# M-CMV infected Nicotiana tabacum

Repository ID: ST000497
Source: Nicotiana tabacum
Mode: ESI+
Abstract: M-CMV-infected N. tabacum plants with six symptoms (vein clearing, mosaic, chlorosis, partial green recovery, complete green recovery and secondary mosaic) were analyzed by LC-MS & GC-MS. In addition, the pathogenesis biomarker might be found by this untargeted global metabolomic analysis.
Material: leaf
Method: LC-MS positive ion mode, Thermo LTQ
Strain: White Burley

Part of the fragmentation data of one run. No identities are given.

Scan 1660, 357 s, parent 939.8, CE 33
(347.1) 21
(405.2) 33
(497.5) 72
(521.5) 52
(657.4) 20
(659.6) 999
(660.5) 210
(683.6) 703
(684.7) 230
(777.7) 88
(778.8) 40

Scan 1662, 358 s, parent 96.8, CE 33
(95.8) 999
(96.9) 119

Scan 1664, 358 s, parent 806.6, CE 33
(519.4) 48
(520.5) 79
(521.5) 36
(522.4) 26
(525.6) 21
(526.6) 31
(621.6) 27
(623.6) 280
(624.7) 63
(745.6) 102
(747.5) 999
(748.6) 207

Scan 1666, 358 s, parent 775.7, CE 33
(491.5) 34
(497.5) 616
(498.6) 135
(519.4) 999
(520.5) 242

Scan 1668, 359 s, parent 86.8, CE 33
(85.9) 65
(86.9) 999

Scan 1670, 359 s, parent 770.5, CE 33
(313.5) 166
(335.4) 206
(433.6) 93
(467.6) 84
(491.4) 121
(493.6) 102
(495.6) 140
(496.5) 89
(509.8) 86
(523.6) 250
(573.7) 583
(577.7) 113
(591.4) 999
(599.7) 137
(735.4) 89
(739.6) 131
(751.8) 103
(752.8) 109

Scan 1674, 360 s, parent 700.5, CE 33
(357.4) 394
(358.5) 56
(375.1) 52
(411.4) 26
(413.4) 89
(429.4) 713
(430.5) 70
(445.3) 30
(551.7) 44
(563.1) 47
(643.7) 26
(664.8) 40
(667.3) 45
(670.3) 27
(680.9) 151
(681.5) 213
(683.0) 188
(683.6) 999

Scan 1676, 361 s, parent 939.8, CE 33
(347.4) 20
(405.2) 22
(497.5) 48
(521.5) 70
(659.6) 699
(660.5) 174
(683.6) 999
(684.6) 292
(777.8) 105
(778.8) 43

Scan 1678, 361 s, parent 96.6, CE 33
(95.9) 999
(97.0) 123

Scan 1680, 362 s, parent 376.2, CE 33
(341.5) 30
(359.2) 999

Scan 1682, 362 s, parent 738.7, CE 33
(379.5) 230
(459.3) 460
(467.5) 240
(481.4) 803
(482.6) 290
(511.6) 301
(519.7) 245
(535.6) 326
(563.8) 246
(603.1) 550
(670.9) 282
(693.3) 259
(705.7) 999
(707.8) 445
(719.7) 228
(720.5) 368
(721.5) 475
(737.0) 287

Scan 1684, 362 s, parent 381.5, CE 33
(119.3) 140
(174.9) 260
(251.3) 232
(308.6) 166
(312.6) 82
(325.2) 149
(328.0) 82
(331.0) 88
(363.0) 999
(363.7) 193
(372.6) 195
